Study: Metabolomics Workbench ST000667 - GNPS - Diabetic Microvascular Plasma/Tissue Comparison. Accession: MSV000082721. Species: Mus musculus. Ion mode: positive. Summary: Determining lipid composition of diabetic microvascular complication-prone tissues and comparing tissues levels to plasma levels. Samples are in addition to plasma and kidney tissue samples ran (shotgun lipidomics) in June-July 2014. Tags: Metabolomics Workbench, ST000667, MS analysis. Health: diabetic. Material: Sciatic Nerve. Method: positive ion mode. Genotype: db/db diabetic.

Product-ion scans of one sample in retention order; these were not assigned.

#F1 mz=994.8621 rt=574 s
strong (>30%): 976.8466 994.8494
medium (5-30%): 576.5681 264.2674 548.5359 568.5640
weak (<5%): 558.5560 596.5944

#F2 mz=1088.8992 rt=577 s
strong (>30%): 1070.8890 1088.8937
medium (5-30%): 626.5825 644.5948

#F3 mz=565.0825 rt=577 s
strong (>30%): 371.0529
medium (5-30%): 195.0354 329.0027 565.0804
weak (<5%): 268.9522 353.0435

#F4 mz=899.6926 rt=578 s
strong (>30%): 899.6946 743.5744
medium (5-30%): 799.6021 853.6844 754.6021 617.5107 769.5956 740.5847 741.5633 714.5725 755.6076 630.4789 785.5886
weak (<5%): 753.5973 712.5632 603.5331 656.4985 739.5860 768.5897 628.4623 643.4935 742.5662

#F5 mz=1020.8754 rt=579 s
strong (>30%): 1002.8619 1020.8710
medium (5-30%): 576.5684 264.2682 558.5575

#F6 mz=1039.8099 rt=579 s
strong (>30%): 613.5938 427.3051 1004.8670 612.5883 428.3070 595.5846 1022.8857 1021.8791
medium (5-30%): 845.6646 594.5808 639.6093 1002.8694 641.6254 578.5220 638.6064 577.5144 621.5953 265.2517 59.0639 409.2923 640.6262 391.2859

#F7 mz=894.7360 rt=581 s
strong (>30%): 894.7333 577.5157
medium (5-30%): 549.4843 603.5302 749.6493 467.3695 575.4997 465.3543 859.7690 477.3914 877.7756 475.3761 709.6192 738.6178
weak (<5%): 439.3397 479.4074 551.5015 625.5250 731.6138 493.3862 748.6399 605.5448

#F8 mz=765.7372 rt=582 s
strong (>30%): 578.5168 492.4094
medium (5-30%): 491.4096 577.5162 59.0637 466.3947 550.4864 576.5027 465.3947 494.4268 468.4148 549.4841 520.4409 575.5051 467.4082 493.4239
weak (<5%): 729.6377 624.5007 552.5040 521.4545

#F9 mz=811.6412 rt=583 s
strong (>30%): 729.6302 811.6295
medium (5-30%): 793.6680
weak (<5%): 631.6149

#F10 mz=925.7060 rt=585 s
strong (>30%): 769.5901 825.6149 780.6189 879.6989
medium (5-30%): 740.5879 779.6118 781.6288 768.5813 656.4954 725.5590 669.5085
weak (<5%): 782.6332 597.4827 771.6053 867.6647 811.6385 785.5790 813.5770 827.6359

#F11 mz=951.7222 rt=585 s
strong (>30%): 951.7234 795.6031 851.6320
medium (5-30%): 905.7152 806.6377 805.6268 766.6053 764.5895 793.5920 807.6459 682.5106
weak (<5%): 809.5828 751.5850 893.6752 794.6017 695.5173 680.4940 835.6398 765.5980 838.6221 792.5966 749.5653

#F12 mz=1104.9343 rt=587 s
strong (>30%): 1104.9355
medium (5-30%): 1028.8823 783.6475
weak (<5%): 1046.8894 1087.8986 1094.8854 782.6456 1086.8813 420.4165 910.7328 630.6103 1086.9313 620.5887 602.5743 604.5975 621.5966 602.5944 1069.8712 264.2663 910.8639 603.5843 1101.3811

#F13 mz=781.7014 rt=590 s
strong (>30%): 781.6964
medium (5-30%): 59.0634 549.4806 521.4526 495.4347
weak (<5%): 493.4173 577.5125 577.5384 467.4149 747.6223 390.3093 507.4417 746.6179 508.4405 482.3660 578.5167 642.6178 508.4039 601.5632 580.5188 579.5729 135.1118

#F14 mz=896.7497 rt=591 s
strong (>30%): 896.7480 551.5012
medium (5-30%): 467.3715 477.3915 751.6632 549.4844 577.5155 505.3871 478.3988 493.3872 465.3564
weak (<5%): 507.4029 762.6496 509.3803 711.6339 423.3474 483.3651 740.6334 439.3763 313.2740 479.4076 481.3488

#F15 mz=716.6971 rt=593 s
strong (>30%): 716.7006
medium (5-30%): 59.0638 601.5205
weak (<5%): 575.5016 611.3129 339.2818 392.2867 609.2733 575.4870

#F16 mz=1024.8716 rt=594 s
strong (>30%): 1024.8856 1006.8870
medium (5-30%): 427.3067 624.6273 606.6125 605.6081 563.5402 581.5483
weak (<5%): 313.2720 596.5985 265.2672 604.6012 409.2935 264.2715 578.5838

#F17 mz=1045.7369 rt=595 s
strong (>30%): 195.0360 1045.7281
medium (5-30%): 116.9684
weak (<5%): 955.8038

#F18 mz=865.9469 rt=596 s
strong (>30%): 823.6751 578.5218 579.5289 848.7309 577.5159
medium (5-30%): 592.4951 552.5020 551.4945 605.5502 591.4915 848.7007 547.4642 848.8060 565.4863 591.5127 604.5316 585.3722 575.5026 569.4514 566.5084 564.4645 541.4450

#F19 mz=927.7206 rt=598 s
strong (>30%): 927.7253 771.6026 827.6293
medium (5-30%): 782.6387 881.7133 742.6039 781.6263 658.5091 727.5751 783.6421 770.6047
weak (<5%): 910.7480 769.5941 671.5120 740.5789 899.7148 461.3602 787.6018 599.4967 487.3684 853.7184

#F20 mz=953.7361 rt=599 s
strong (>30%): 953.7368 797.6221 853.6458 907.7263
medium (5-30%): 808.6512 795.6097 768.6197 807.6458 766.6065 811.6027 809.6576 684.5223
weak (<5%): 682.5085 487.3777 753.5977 765.5953 796.6116 767.6198 625.5135 603.5284 837.6479 751.5737

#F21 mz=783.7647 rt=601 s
strong (>30%): 783.7621
medium (5-30%): 603.5886 264.2685 621.5977 265.2727 605.6035
weak (<5%): 602.5883 591.5914 710.6752 620.5980 510.4597 252.2668 253.2745 509.4471 565.5009 356.3487 590.5760 357.3547 282.2811 604.6021 538.4827

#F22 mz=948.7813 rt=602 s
strong (>30%): 948.7827
medium (5-30%): 603.5313 493.3863 792.6660 763.6671 803.6981 491.3731 503.4071
weak (<5%): 785.6615 495.4033 601.5142 505.4259 679.5701 791.6597 651.5220 931.7602 501.3940 748.6453 605.5474 465.3942 650.5192 802.6859

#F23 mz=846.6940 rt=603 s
strong (>30%): 575.4949 549.4794 573.4794 548.4735 829.7161 574.4901 572.4736 601.5094 547.4669 577.5087 550.4896 551.4915 600.5039 576.5027
medium (5-30%): 546.4585 571.4698 811.7041 603.5232 602.5221 599.5001 545.4546 579.5224

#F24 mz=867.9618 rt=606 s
strong (>30%): 579.5125 580.5412
medium (5-30%): 853.7489 682.5706 576.5203 550.4910 123.1214 608.5526 593.5159 580.5174

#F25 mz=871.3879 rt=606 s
strong (>30%): 573.4831 575.4983 597.4835 599.4986 853.7220
medium (5-30%): 574.4867 571.4683 854.7230 576.5034 598.4877 601.5148 600.5024 835.7091 261.2204
weak (<5%): 572.4708 263.2360

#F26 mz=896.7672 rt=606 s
strong (>30%): 879.7317 599.4955 896.7582 597.4804 601.5095
medium (5-30%): 861.7243 263.2363 337.2724 261.2205 893.8848 601.1003 600.5283 600.8927
weak (<5%): 245.2257 617.5076 525.4622 601.2917 339.2877 319.2618 603.5271 543.4714 615.4926

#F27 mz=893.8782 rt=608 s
strong (>30%): 876.7642 576.5045 578.5149 828.6552 606.5563 605.5521 620.5276 575.4938 577.5187 559.4736 825.7068 846.6899 573.4886 858.7292
medium (5-30%): 535.4750 591.4744 846.6564 620.4460 619.5228 858.7789 827.7131 594.5131

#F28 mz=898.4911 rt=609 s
strong (>30%): 600.5052 599.5007 601.5118 880.7434 602.5200 598.4890
medium (5-30%): 881.7466 597.4869 603.5235
weak (<5%): 862.7291

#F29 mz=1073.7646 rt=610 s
strong (>30%): 195.0361 1073.7642
medium (5-30%): 116.9676

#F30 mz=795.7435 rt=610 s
strong (>30%): 522.4591 550.4886 524.4747 521.4543 578.5208 496.4413 549.4836 523.4691
medium (5-30%): 495.4399 552.5053 577.5153 551.5012
weak (<5%): 494.4290 606.5519 778.7080 493.4247
